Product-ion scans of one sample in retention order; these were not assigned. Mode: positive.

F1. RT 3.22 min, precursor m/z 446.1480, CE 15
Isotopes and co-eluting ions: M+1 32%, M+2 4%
strong (>30%): 137.0832 137.1326 150.0302 153.0249 164.0172 205.0547 227.0877 236.1011 238.0891 291.1191

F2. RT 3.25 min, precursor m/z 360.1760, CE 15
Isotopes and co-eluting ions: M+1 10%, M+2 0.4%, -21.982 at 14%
strong (>30%): 103.0568 144.0819 176.0493 201.1257 230.7862 236.8788 360.1742
medium (5-30%): 156.0990 165.9469 297.8651

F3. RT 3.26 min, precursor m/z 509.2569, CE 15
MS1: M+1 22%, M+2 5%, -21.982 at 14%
strong (>30%): 509.2560
weak (<5%): 430.1534 463.2501

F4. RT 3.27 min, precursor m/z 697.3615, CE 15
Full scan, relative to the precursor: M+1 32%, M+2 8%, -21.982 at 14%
strong (>30%): 697.3603
weak (<5%): 120.0583 253.0411 354.1022 359.1157 421.8801 484.9328 578.8126 593.1282 653.8333

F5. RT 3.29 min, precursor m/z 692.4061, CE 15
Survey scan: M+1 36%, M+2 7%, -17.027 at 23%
strong (>30%): 133.0877 255.1153 353.1570 419.2194 492.2693 493.0982 544.3194 607.1560 682.2643 683.8165

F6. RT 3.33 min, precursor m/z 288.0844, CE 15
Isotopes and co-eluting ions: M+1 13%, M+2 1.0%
strong (>30%): 122.0718 128.0609 136.0773 167.0543 214.0741 215.1248 216.0839 243.1143 244.0967 244.1177

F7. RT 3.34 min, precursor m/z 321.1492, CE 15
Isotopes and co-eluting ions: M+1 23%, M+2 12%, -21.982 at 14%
strong (>30%): 321.1486
medium (5-30%): 105.0348 132.1013 189.0751 200.8813 217.0242 227.0571 233.0251 277.1917 291.0236

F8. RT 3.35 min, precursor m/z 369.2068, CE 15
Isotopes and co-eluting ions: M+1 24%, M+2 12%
strong (>30%): 247.1659 369.2040
medium (5-30%): 151.0862 198.0786 205.0883 225.0816 250.9919 251.1211 252.0733 327.1447

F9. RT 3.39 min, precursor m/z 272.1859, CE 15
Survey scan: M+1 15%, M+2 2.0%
strong (>30%): 105.0699 123.1199 123.9731 126.0855 135.0799 144.1020 188.0206 213.1107 228.1112 255.8356

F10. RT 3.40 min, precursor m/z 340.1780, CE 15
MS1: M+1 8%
strong (>30%): 103.0531 109.1027 138.0811 141.0714 200.0102 243.0806 256.0671 276.8460 303.0903 340.1768

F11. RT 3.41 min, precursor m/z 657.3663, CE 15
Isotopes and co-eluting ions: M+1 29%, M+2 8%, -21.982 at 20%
strong (>30%): 657.3664
weak (<5%): 176.0712 237.0633 379.2213 402.1847 453.0738 593.2712 593.2890 648.2404 654.8943

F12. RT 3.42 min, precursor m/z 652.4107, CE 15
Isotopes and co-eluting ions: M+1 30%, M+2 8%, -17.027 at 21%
strong (>30%): 168.0705 204.0650 308.0902 418.2226 429.1483 439.1476 579.7673 581.2463 588.3156 635.3854

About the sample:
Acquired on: Waters SYNAPT G2-S
